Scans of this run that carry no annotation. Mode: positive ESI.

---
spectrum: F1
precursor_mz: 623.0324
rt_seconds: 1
mz_array: [204.9765,267.9411,270.9823,289.9391,393.9702,413.9747,415.9675,416.9650,455.9890,475.9926,477.9905,540.0062,558.0167,623.0309]
intensity_array: [230,195,193,191,256,272,280,185,201,373,332,999,304,816]

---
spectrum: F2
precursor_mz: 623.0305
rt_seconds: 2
mz_array: [126.9991,188.0001,267.9373,311.9472,331.9415,373.9587,393.9663,412.9822,455.9849,475.9987,477.9891,540.0075,558.0119,623.0300]
intensity_array: [128,123,136,123,121,121,285,123,249,258,300,811,292,999]

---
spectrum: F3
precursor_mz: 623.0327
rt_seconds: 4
mz_array: [248.9808,268.9312,331.9539,353.9589,373.9619,393.9717,413.9738,415.9631,455.9874,475.9921,477.9901,540.0048,541.0116,623.0317]
intensity_array: [200,198,187,208,150,249,177,274,247,340,237,999,198,719]

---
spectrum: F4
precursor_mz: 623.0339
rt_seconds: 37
mz_array: [125.9930,188.0820,288.9390,364.9263,373.9738,391.9719,393.9677,413.9704,455.9926,475.9892,477.9896,540.0062,558.0132,623.0345]
intensity_array: [188,121,138,113,127,144,168,141,130,161,197,748,136,999]

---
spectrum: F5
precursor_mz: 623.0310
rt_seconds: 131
mz_array: [125.9918,353.9580,393.9720,395.9619,411.9780,415.9699,455.9894,457.9862,464.2318,475.9891,477.9892,540.0051,558.0162,623.0286]
intensity_array: [115,190,139,134,123,136,365,123,124,156,372,676,290,999]

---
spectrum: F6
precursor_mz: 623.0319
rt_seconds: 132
mz_array: [331.9460,373.0126,393.9753,395.9719,414.9512,455.9902,475.9938,477.9836,478.9937,494.0378,540.0076,541.0307,558.0200,623.0338]
intensity_array: [239,150,408,208,158,175,223,285,185,156,763,221,245,999]

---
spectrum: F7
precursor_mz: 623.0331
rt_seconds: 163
mz_array: [102.0653,164.9588,210.9212,230.9305,269.9981,306.0505,393.9767,413.9739,432.7567,475.9989,477.9895,540.0051,558.0150,623.0295]
intensity_array: [171,156,171,173,232,178,321,220,208,178,309,984,319,999]

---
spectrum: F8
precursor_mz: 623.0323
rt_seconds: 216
mz_array: [103.9902,157.0570,236.1371,331.9566,413.9763,415.9736,476.0061,477.9841,512.0043,540.0112,541.0216,558.0161,619.1031,623.0339]
intensity_array: [215,197,209,227,404,374,227,464,209,856,218,813,209,999]

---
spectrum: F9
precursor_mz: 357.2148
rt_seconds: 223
mz_array: [109.0322,141.0667,143.0926,153.0742,169.0702,197.0570,216.1244,218.1208,261.0240,262.0249,263.0344,265.1077,273.0887,355.0657]
intensity_array: [135,269,309,131,137,147,212,137,999,287,137,155,172,228]

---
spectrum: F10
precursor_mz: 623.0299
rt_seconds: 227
mz_array: [120.0811,320.1284,331.9632,351.9593,393.9749,413.9805,415.9717,457.9829,475.9941,477.9873,540.0078,541.0134,559.0046,623.0312]
intensity_array: [226,193,266,202,304,214,323,185,171,892,999,207,176,961]

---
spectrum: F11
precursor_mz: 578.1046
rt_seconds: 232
mz_array: [197.1545,320.0613,347.0554,353.0804,393.0078,400.0323,411.0161,412.0250,429.0327,430.0403,448.0652,448.9787,476.2619,485.0575]
intensity_array: [133,129,131,129,202,137,233,139,999,187,133,133,137,318]

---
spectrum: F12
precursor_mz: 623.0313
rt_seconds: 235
mz_array: [240.1401,331.9605,351.9638,393.9702,413.9785,415.9764,454.9930,455.9860,457.9919,475.9961,477.9937,540.0014,558.0158,623.0347]
intensity_array: [150,149,163,363,193,315,150,285,182,230,267,999,164,861]

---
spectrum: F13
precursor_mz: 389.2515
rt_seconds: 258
mz_array: [106.8946,110.0810,144.9772,197.0933,199.0544,209.0947,210.9326,227.1398,234.1708,250.1487,270.1384,299.1829,346.2451,389.2497]
intensity_array: [127,125,125,150,115,132,113,164,117,164,123,117,109,999]

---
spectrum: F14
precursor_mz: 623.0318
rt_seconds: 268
mz_array: [247.9277,289.9439,331.9608,353.9577,373.9673,393.9754,455.9875,475.9952,477.0038,477.9837,540.0063,541.0054,558.0187,623.0309]
intensity_array: [192,204,242,183,173,226,255,202,257,582,697,202,320,999]

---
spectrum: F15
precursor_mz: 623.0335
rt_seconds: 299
mz_array: [170.9688,329.9521,331.9532,331.9953,393.9639,396.9733,411.9804,415.9722,455.9862,477.9907,478.9863,540.0053,558.0181,623.0333]
intensity_array: [185,216,229,203,396,185,221,237,360,301,224,999,281,929]

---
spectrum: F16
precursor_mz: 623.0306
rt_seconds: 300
mz_array: [105.9820,168.9733,351.9557,393.9752,395.9640,415.9686,455.9911,475.9892,476.0889,476.9929,477.9907,540.0045,558.0161,623.0355]
intensity_array: [208,208,281,386,197,228,203,242,214,251,259,999,273,780]

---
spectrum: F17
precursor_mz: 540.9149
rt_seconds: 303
mz_array: [153.0004,181.0666,210.0690,211.0726,226.0642,352.9485,354.9468,355.9453,356.9443,379.0354,380.0350,381.0314,538.9197,540.9149]
intensity_array: [346,204,774,241,219,978,999,214,204,822,274,819,249,250]

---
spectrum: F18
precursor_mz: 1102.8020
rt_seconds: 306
mz_array: [217.0889,273.1791,540.9144,541.9127,542.9055,543.9138,544.9210,560.8949,561.9019,562.8949,563.8945,564.8994,565.8955,580.8906]
intensity_array: [104,113,285,108,327,120,140,466,279,999,332,502,104,96]

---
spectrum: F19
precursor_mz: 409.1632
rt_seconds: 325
mz_array: [82.9454,109.1030,121.0686,145.1090,164.9384,169.0819,173.1304,179.1611,213.0339,214.9619,224.9345,255.0743,302.9738,409.1631]
intensity_array: [108,114,115,138,104,106,110,129,117,104,131,115,125,999]

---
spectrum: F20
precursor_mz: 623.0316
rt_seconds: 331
mz_array: [250.8093,393.9743,413.9721,415.9788,450.8004,455.9936,475.9856,477.9871,485.3018,538.3823,540.0060,541.0034,558.0106,623.0296]
intensity_array: [159,173,173,163,127,171,250,290,135,131,431,151,153,999]

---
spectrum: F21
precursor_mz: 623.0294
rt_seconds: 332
mz_array: [200.9996,351.9584,393.9627,409.1442,455.9843,475.9908,477.9850,540.0042,541.0040,547.7715,558.0140,603.0340,621.4145,623.0288]
intensity_array: [223,201,291,201,472,637,401,747,223,210,372,249,242,999]

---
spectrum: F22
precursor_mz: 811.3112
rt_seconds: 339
mz_array: [184.0795,216.9718,240.1403,308.7622,369.9289,400.3513,409.1629,424.2188,425.1369,426.1413,426.2157,426.3170,427.1401,428.1444]
intensity_array: [23,32,29,23,29,23,130,27,999,368,29,25,151,38]

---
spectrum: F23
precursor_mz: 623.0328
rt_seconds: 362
mz_array: [148.9679,248.9890,393.9723,414.9554,415.9795,455.9808,475.0313,475.9926,477.9914,478.9970,540.0078,558.0158,559.0153,623.0303]
intensity_array: [227,295,325,325,190,190,195,311,217,192,883,463,198,999]

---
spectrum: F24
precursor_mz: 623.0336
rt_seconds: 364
mz_array: [105.9882,248.9211,351.9562,392.0146,393.9641,414.9570,415.9809,455.9815,475.9855,476.9916,477.9864,540.0050,558.0134,623.0349]
intensity_array: [211,211,316,202,236,217,208,508,273,208,537,900,388,999]

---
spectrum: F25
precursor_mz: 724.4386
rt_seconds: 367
mz_array: [120.0928,158.9659,243.0257,312.1768,331.1122,437.0511,437.1924,437.2448,438.1975,439.2025,481.2642,484.2822,515.1257,560.2269]
intensity_array: [61,51,57,60,54,48,999,81,374,111,61,53,48,54]

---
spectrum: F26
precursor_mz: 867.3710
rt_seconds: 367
mz_array: [123.0404,213.0773,384.4279,411.2544,433.6956,437.1906,438.1973,453.1666,454.1718,455.1675,456.1807,703.7388,748.0624,848.7547]
intensity_array: [38,35,33,34,33,100,44,999,238,169,78,33,33,34]

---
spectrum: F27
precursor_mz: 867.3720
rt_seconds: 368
mz_array: [80.9480,243.1342,296.8118,340.8879,343.3256,437.1880,437.2259,453.1674,454.1714,455.1683,456.1653,471.1729,769.3169,864.5212]
intensity_array: [52,51,50,54,48,53,65,999,352,198,51,48,59,52]

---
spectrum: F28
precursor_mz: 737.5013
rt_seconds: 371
mz_array: [184.0712,184.1981,204.1062,382.8240,386.8639,393.1961,437.1917,438.1961,439.1856,459.0043,610.9639,644.0201,645.0084,737.5002]
intensity_array: [85,86,89,96,88,89,500,167,139,86,86,190,104,999]

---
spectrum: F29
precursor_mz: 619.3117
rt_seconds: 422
mz_array: [133.0848,184.0711,222.9708,247.9301,283.0214,287.9979,392.9947,393.9711,455.9855,475.9901,477.9861,478.1031,540.0082,619.3095]
intensity_array: [581,378,361,356,350,390,367,474,367,717,542,372,999,593]

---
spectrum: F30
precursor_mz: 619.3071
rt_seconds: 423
mz_array: [128.9305,133.0873,206.9751,288.9842,313.1224,331.9495,393.9751,413.9782,455.9794,476.0240,477.9896,478.9915,540.0064,558.0116]
intensity_array: [230,220,310,230,217,385,394,330,246,210,679,291,999,430]

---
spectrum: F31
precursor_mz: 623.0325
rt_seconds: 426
mz_array: [120.9702,283.0188,341.3054,342.3027,352.9914,394.0522,413.9825,415.9710,443.2507,477.9928,515.4962,540.0122,558.0170,623.0284]
intensity_array: [182,314,227,203,154,152,158,176,399,164,158,286,251,999]

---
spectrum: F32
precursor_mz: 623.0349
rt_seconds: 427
mz_array: [168.0057,188.1116,245.9416,265.2600,283.0171,289.9480,341.3090,475.9977,477.9904,540.0067,558.0117,620.3599,621.1251,623.0349]
intensity_array: [189,187,187,184,392,206,318,296,208,878,230,214,181,999]

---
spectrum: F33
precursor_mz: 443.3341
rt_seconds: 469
mz_array: [143.0356,162.0785,196.9567,202.1091,205.0388,283.2612,340.3247,347.1151,363.3174,365.9897,383.1781,429.3929,440.4697,443.3350]
intensity_array: [92,90,89,125,121,108,141,89,92,90,103,92,105,999]

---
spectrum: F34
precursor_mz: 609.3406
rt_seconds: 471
mz_array: [77.0369,102.0895,109.0989,110.0686,122.0725,155.1101,239.2386,249.1628,342.3028,349.9431,425.3988,467.3752,468.3752,609.3383]
intensity_array: [74,89,126,84,86,74,99,74,103,84,84,154,76,999]

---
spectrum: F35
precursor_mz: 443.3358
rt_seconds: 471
mz_array: [59.0846,76.9706,80.0581,110.1061,123.1135,147.0503,157.0222,162.8872,168.0832,184.0715,284.2662,300.2877,340.3202,443.3355]
intensity_array: [140,100,165,130,128,140,110,106,116,173,170,102,110,999]

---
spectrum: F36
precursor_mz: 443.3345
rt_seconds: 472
mz_array: [116.0774,119.0864,156.9997,161.9751,184.0680,184.8894,208.1703,258.0513,261.1483,283.2637,284.2627,341.3177,441.3714,443.3357]
intensity_array: [155,109,119,111,147,138,111,141,115,190,117,124,111,999]

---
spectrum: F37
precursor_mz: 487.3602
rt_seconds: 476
mz_array: [95.0856,99.0453,121.1056,240.8488,277.1354,305.0841,354.9543,360.2506,384.2834,389.1462,429.2688,429.2977,485.3542,487.3603]
intensity_array: [77,79,122,63,77,60,71,81,97,71,68,90,62,999]

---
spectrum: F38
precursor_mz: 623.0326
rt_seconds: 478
mz_array: [125.9907,281.1277,302.2579,353.9592,415.9667,455.9854,475.9870,477.9940,540.0078,541.0165,558.0120,619.4539,621.4348,623.0315]
intensity_array: [337,247,237,322,362,425,275,259,999,250,406,209,250,945]

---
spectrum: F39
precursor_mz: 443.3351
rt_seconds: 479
mz_array: [110.1124,135.1176,149.0724,153.0153,158.9034,170.0967,195.1754,200.1133,283.2783,340.3233,341.3307,354.2325,409.0970,443.3357]
intensity_array: [67,83,76,83,67,67,65,96,64,68,72,67,71,999]

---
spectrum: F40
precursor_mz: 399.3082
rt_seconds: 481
mz_array: [53.9291,80.9498,104.1077,106.0762,149.1427,156.1043,157.0295,162.1345,175.0291,194.9615,265.2762,323.2024,333.2498,399.3070]
intensity_array: [118,118,109,129,116,123,105,95,114,110,95,95,97,999]

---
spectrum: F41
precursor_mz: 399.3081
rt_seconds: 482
mz_array: [102.0974,146.1213,184.0747,188.9605,192.1077,225.1432,236.0607,253.1920,264.2638,273.7477,296.2985,388.3551,396.3598,399.3079]
intensity_array: [157,106,115,131,140,175,122,102,144,144,84,109,115,999]

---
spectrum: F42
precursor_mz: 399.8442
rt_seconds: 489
mz_array: [115.0366,159.1187,161.1310,184.0756,199.0823,216.9275,231.0813,266.2870,273.8098,298.2676,299.2809,310.7558,343.2112,384.3264]
intensity_array: [546,567,546,999,567,721,536,536,618,639,700,567,525,577]

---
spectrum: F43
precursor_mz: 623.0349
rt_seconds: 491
mz_array: [133.0688,147.9965,149.0260,217.1442,246.9270,271.7645,393.9783,394.9755,475.9937,477.9932,540.0068,558.0150,620.4286,623.0309]
intensity_array: [191,197,200,200,203,241,188,273,244,294,999,276,232,714]

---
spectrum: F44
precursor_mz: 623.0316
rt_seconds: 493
mz_array: [129.0931,184.0784,204.9705,287.9443,290.9203,302.8457,334.0014,393.9706,455.9890,477.9945,540.0061,558.0125,620.3203,623.0388]
intensity_array: [280,551,391,422,284,306,324,453,528,462,750,324,275,999]

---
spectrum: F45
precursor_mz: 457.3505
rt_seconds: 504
mz_array: [142.9451,151.0983,169.0843,172.1403,185.9448,189.0860,192.9349,276.2196,298.9697,340.2274,378.3331,439.3477,455.3784,457.3501]
intensity_array: [196,174,155,161,158,215,171,147,152,171,177,234,161,999]

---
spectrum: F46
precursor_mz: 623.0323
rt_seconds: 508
mz_array: [184.0732,191.9589,227.9285,246.9210,352.9464,393.9652,413.9838,415.9694,439.4106,455.9845,477.9898,540.0074,558.0307,623.0341]
intensity_array: [729,297,209,209,226,324,358,240,236,364,709,543,294,999]

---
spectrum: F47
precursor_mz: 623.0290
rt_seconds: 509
mz_array: [125.9995,184.0795,206.2016,242.2917,265.2792,331.9444,353.2711,393.9681,413.9837,414.9599,476.0235,477.9922,540.0078,623.0294]
intensity_array: [458,623,479,698,493,445,465,589,575,506,924,417,999,876]

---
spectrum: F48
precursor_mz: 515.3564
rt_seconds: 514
mz_array: [111.1201,125.0976,140.1102,155.1150,169.1001,184.0768,215.0494,351.2495,369.3747,395.1816,423.3145,446.2796,478.3170,515.3575]
intensity_array: [132,169,169,141,141,190,175,141,205,135,129,138,129,999]

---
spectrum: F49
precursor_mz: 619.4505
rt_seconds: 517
mz_array: [108.0962,117.0930,145.0851,175.1371,183.1071,191.1254,220.8539,233.1747,279.1182,289.9210,366.1382,477.3521,478.3736,547.0146]
intensity_array: [495,999,541,934,635,551,598,765,541,495,532,906,579,504]

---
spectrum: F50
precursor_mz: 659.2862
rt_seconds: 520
mz_array: [129.0750,184.0743,186.9601,277.2415,322.9596,338.2688,410.4847,495.2645,525.1627,543.1483,551.3153,588.4794,639.2759,659.2836]
intensity_array: [130,114,92,106,126,132,94,277,104,100,104,128,110,999]

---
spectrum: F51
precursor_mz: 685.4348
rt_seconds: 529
mz_array: [86.0941,111.0279,161.0884,175.1318,184.0746,185.0753,553.3360,577.5056,602.5278,606.5485,663.4268,663.4573,664.4598,685.4372]
intensity_array: [59,57,61,56,999,68,57,59,60,68,61,76,56,521]

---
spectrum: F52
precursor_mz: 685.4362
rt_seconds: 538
mz_array: [151.1547,184.0737,204.0922,250.1883,296.1823,325.1281,353.3001,354.2624,430.0813,451.3286,497.2644,608.3989,609.4028,685.4348]
intensity_array: [58,340,65,62,54,54,76,76,72,60,57,59,68,999]

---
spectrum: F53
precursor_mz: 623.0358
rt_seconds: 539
mz_array: [181.9550,184.0760,197.0432,229.9106,252.1682,289.9360,329.1729,393.9713,455.9953,475.9912,477.9812,540.0106,541.0060,623.0317]
intensity_array: [290,416,245,249,238,308,245,449,468,264,442,524,282,999]

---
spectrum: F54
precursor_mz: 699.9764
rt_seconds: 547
mz_array: [138.0586,166.0609,177.1128,183.2092,184.0746,186.1274,206.1475,215.1445,234.1860,244.1674,605.5460,628.5209,685.5856,699.9682]
intensity_array: [51,52,54,53,999,128,64,84,57,55,82,52,59,87]

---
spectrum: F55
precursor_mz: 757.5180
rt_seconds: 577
mz_array: [117.0904,157.1216,175.1315,183.9228,184.0734,186.1283,215.1446,244.1729,266.2838,291.2136,302.2041,474.7103,755.5388,755.5594]
intensity_array: [100,180,131,106,999,282,330,99,100,104,185,96,104,128]

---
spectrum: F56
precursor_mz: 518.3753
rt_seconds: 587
mz_array: [117.0989,130.1023,243.2953,249.0666,270.3222,305.1292,361.1924,362.1938,417.2543,473.3214,474.3174,476.7655,515.3282,516.3564]
intensity_array: [108,105,105,105,157,429,999,279,382,234,118,110,138,189]

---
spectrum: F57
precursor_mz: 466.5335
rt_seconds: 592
mz_array: [97.0279,114.0919,179.0011,184.0737,214.9964,235.1632,239.1519,242.2760,243.2849,263.0594,289.1019,406.3947,426.3207,466.5326]
intensity_array: [70,55,47,53,45,46,40,39,50,39,41,44,57,999]

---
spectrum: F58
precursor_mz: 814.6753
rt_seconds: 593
mz_array: [146.9802,184.0747,185.0775,252.2689,264.2705,265.2740,282.2764,352.3517,605.6177,616.6014,617.6058,618.6008,634.6069,635.6176]
intensity_array: [37,999,51,30,109,49,37,41,30,117,31,31,50,87]

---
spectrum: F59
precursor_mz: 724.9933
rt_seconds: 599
mz_array: [87.0456,139.0695,184.0733,200.1222,203.1293,229.1409,261.1667,319.2180,439.3108,666.4833,685.4374,686.4378,687.4459,725.0007]
intensity_array: [725,168,176,999,301,183,227,188,189,380,521,215,240,181]

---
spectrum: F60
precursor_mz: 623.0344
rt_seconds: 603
mz_array: [97.1025,242.2857,282.2786,353.9554,413.9720,455.9844,475.9885,477.9883,540.0080,557.9381,620.3660,621.3732,621.4260,623.0352]
intensity_array: [252,245,260,295,249,398,252,310,777,287,291,490,272,999]

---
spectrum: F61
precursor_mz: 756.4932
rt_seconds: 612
mz_array: [87.0459,145.0889,184.0740,200.1224,203.1280,204.1314,229.1423,233.1778,258.1597,261.1690,287.1833,319.2133,754.5157,756.4922]
intensity_array: [92,96,999,84,72,69,129,71,79,122,88,146,85,227]

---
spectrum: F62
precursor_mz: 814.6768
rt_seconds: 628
mz_array: [111.1136,184.0740,185.0756,252.2680,264.2667,265.2706,273.2115,282.2790,352.4235,604.6036,616.5975,617.6009,704.9941,797.6599]
intensity_array: [78,999,125,88,605,186,94,90,84,135,126,125,80,80]

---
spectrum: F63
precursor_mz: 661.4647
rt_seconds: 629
mz_array: [87.0427,196.1007,257.1637,264.2614,281.3503,373.2730,468.3790,489.3497,493.1713,551.3205,552.3250,565.5599,600.4689,661.4630]
intensity_array: [101,107,86,98,115,101,92,303,86,124,110,133,97,999]

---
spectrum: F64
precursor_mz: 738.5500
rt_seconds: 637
mz_array: [115.0751,117.1033,164.0094,184.0711,185.0218,225.2416,330.2303,351.2418,531.7477,599.5071,600.5162,735.4561,736.4602,738.5491]
intensity_array: [101,99,96,122,98,110,101,103,98,187,101,228,213,999]

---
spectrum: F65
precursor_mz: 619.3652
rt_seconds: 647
mz_array: [192.1351,236.2347,243.1125,264.2660,291.1643,331.9446,389.2956,456.0045,540.0060,559.5008,573.3578,616.5803,617.4105,619.3666]
intensity_array: [424,359,418,542,496,418,392,464,444,477,379,986,731,999]

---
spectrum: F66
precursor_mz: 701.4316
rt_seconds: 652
mz_array: [65.0928,117.0969,125.0042,155.0191,158.8633,184.0740,185.0762,264.2697,417.2586,657.0085,682.5530,698.9556,699.4412,701.4297]
intensity_array: [53,52,53,53,47,999,223,317,66,49,46,48,46,894]

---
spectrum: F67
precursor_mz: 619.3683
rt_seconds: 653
mz_array: [125.0953,247.2523,264.2697,265.2730,290.9271,292.9173,353.9504,357.1527,477.9914,539.9997,558.0157,574.3453,616.5677,619.3695]
intensity_array: [201,232,278,236,215,232,267,205,288,544,198,246,243,999]

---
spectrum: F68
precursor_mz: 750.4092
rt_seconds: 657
mz_array: [87.0466,123.0826,125.0088,184.0716,203.1222,216.1631,252.8759,256.1582,260.7375,605.5508,709.3801,710.3785,711.3740,712.3859]
intensity_array: [115,116,129,200,124,116,109,138,122,111,999,246,146,111]

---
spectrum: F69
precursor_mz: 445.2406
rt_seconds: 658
mz_array: [107.9678,110.0371,124.9996,167.0536,183.0638,216.9918,243.1123,312.2960,397.3889,399.2370,442.2858,443.1167,443.3589,445.2412]
intensity_array: [181,129,175,184,137,172,134,152,134,307,161,164,210,999]

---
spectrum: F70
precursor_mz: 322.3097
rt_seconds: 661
mz_array: [110.0573,124.0788,185.1781,215.8830,224.1175,264.2242,282.3211,320.2954,322.3098]
intensity_array: [86,103,69,103,96,69,81,81,999]

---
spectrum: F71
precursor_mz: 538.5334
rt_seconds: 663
mz_array: [102.0891,264.2669,281.2946,282.2816,283.2779,284.2870,287.7984,299.3059,310.3208,311.3007,348.8383,408.7893,473.1947,536.6071]
intensity_array: [96,324,218,999,280,156,92,221,109,93,115,168,92,329]

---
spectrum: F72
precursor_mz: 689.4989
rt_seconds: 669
mz_array: [109.1009,185.8882,208.8942,258.8183,286.1864,405.2254,436.3369,517.3862,518.3913,549.4918,550.4860,645.5037,686.4431,689.4957]
intensity_array: [119,95,81,83,81,181,84,113,116,121,83,86,119,999]

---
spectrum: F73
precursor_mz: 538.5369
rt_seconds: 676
mz_array: [147.1152,182.8999,249.8029,256.2644,256.8264,264.2684,281.2928,282.2788,283.2779,285.3326,285.8241,299.3093,536.5753,536.6080]
intensity_array: [116,109,123,159,116,181,210,999,287,113,122,308,379,491]

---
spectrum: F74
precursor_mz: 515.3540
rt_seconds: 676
mz_array: [172.9812,202.8557,235.0903,244.8543,256.2629,309.0832,334.7972,379.4669,381.7822,394.9756,469.3066,473.2737,513.4046,515.3541]
intensity_array: [140,152,123,104,130,107,104,112,107,107,119,121,119,999]

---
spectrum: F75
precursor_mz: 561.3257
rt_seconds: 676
mz_array: [114.0327,121.1058,165.0942,189.0591,282.2827,301.9679,307.2273,310.3149,448.7902,457.2986,515.3228,559.3776,559.5193,559.6238]
intensity_array: [110,104,134,110,218,116,124,242,114,108,240,419,999,120]

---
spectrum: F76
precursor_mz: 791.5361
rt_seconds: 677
mz_array: [126.1068,137.1470,184.0712,206.1378,233.1781,293.6964,319.2339,429.3686,464.9993,487.3849,546.3550,711.5710,788.5277,791.5394]
intensity_array: [393,374,812,999,458,445,387,419,406,412,393,451,683,548]

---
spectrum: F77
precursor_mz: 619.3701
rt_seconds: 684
mz_array: [207.9779,218.9229,224.8179,264.2637,265.2694,331.9506,351.9654,497.2812,540.0098,559.5275,573.3610,615.5659,616.4293,619.3688]
intensity_array: [138,199,144,215,140,276,142,174,138,154,209,162,140,999]

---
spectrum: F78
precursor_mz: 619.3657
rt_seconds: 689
mz_array: [148.9366,185.1221,199.1725,264.2651,458.2940,527.3479,540.0017,556.9626,559.5129,560.5525,616.5754,617.4058,617.5911,619.3607]
intensity_array: [127,163,149,149,115,124,199,154,115,127,156,142,165,999]

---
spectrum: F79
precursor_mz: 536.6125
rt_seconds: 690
mz_array: [160.0405,262.2513,264.2662,281.0478,281.2960,282.2797,299.0612,299.3081,392.3177,416.0363,471.7908,489.8084,519.5187,536.6072]
intensity_array: [224,290,267,199,309,999,187,340,193,185,244,247,207,656]

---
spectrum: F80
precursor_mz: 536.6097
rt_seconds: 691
mz_array: [95.0912,221.1279,262.2569,264.2690,268.3079,281.2958,282.2805,283.2895,285.8088,299.3029,309.2851,311.2985,318.7888,494.5579]
intensity_array: [175,127,131,424,135,417,999,213,129,131,135,127,246,127]

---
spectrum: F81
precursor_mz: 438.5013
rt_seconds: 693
mz_array: [96.9242,150.1273,153.1306,176.0614,183.1365,208.9825,210.1047,244.8542,276.7583,333.1950,369.0918,371.1642,399.4283,438.5040]
intensity_array: [175,112,144,129,139,156,124,122,132,161,110,107,134,999]

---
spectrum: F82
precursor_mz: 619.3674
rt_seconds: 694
mz_array: [117.0901,162.9983,191.9529,264.2625,319.0517,334.9238,414.9907,518.3779,528.3186,540.0167,558.0024,573.3678,616.5675,619.3647]
intensity_array: [120,116,138,140,111,153,122,127,120,212,129,197,135,999]

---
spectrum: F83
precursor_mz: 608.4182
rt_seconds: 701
mz_array: [95.0856,117.0924,172.1428,252.2655,268.2920,284.2947,321.1752,323.3341,336.9864,358.9688,389.9896,605.4080,605.5946,608.4205]
intensity_array: [114,148,150,126,114,198,114,135,116,116,120,196,122,999]

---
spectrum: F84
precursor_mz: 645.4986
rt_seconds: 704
mz_array: [114.1325,227.2151,249.9070,264.2735,265.2751,283.2583,381.0064,427.3116,449.0766,460.6843,577.5085,608.4214,608.7360,609.4396]
intensity_array: [119,84,111,146,114,103,81,84,99,116,83,999,81,119]

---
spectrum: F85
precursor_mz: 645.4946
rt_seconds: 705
mz_array: [132.9658,186.9249,264.2704,271.2801,275.2066,282.1853,318.9923,380.3895,576.4985,608.4211,609.4150,620.2067,628.5811,643.4448]
intensity_array: [163,137,236,140,155,135,163,150,196,999,137,150,137,155]

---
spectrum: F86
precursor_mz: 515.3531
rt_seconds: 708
mz_array: [89.0592,109.1009,125.0998,177.1605,226.9483,256.2700,273.8035,327.2892,359.1842,397.7937,404.9740,471.3300,479.7001,515.3547]
intensity_array: [136,111,115,117,117,125,168,109,131,105,105,109,121,999]

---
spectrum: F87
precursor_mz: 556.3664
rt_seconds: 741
mz_array: [87.0413,90.9750,117.0858,177.1176,216.9212,227.9578,266.9356,328.2094,354.8824,401.0102,415.7035,553.5923,553.8435,554.8511]
intensity_array: [736,860,791,791,860,874,749,888,721,777,999,902,888,763]

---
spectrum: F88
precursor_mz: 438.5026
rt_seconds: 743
mz_array: [176.0672,206.8935,214.2516,217.1536,218.9206,227.2153,245.0820,251.0839,263.0732,278.1796,372.8675,377.7776,393.3112,438.5048]
intensity_array: [166,171,118,109,87,210,92,116,113,133,140,135,106,999]

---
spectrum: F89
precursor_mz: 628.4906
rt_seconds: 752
mz_array: [163.0038,245.1064,264.3090,354.8984,400.9915,459.4005,493.2120,560.5007,560.6082,561.5033,562.5065,563.7283,586.4049,625.5220]
intensity_array: [80,93,80,81,92,80,83,999,114,322,190,79,84,89]

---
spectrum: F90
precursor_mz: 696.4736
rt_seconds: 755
mz_array: [191.1364,203.1309,209.1380,264.2639,354.9697,359.0674,416.2319,431.2733,468.4086,560.5021,561.5066,562.5066,563.5217,693.4399]
intensity_array: [113,104,102,121,96,102,117,106,98,999,624,192,107,124]

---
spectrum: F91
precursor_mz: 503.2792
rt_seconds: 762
mz_array: [83.0899,141.1275,216.9208,284.9017,357.1885,411.2606,457.2758,457.3640,458.2845,473.2058,475.3150,500.5158,501.3282,503.2824]
intensity_array: [212,157,140,127,221,131,223,150,152,186,150,136,134,999]

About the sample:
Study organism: Homo sapiens
Instrument: maXis
Study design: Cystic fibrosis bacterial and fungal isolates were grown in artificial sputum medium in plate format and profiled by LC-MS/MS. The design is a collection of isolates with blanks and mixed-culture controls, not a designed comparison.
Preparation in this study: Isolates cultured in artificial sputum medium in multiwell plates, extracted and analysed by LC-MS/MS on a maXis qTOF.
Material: culture
Medium: artificial sputum medium
Dataset: CF Strains ASM Media
MassIVE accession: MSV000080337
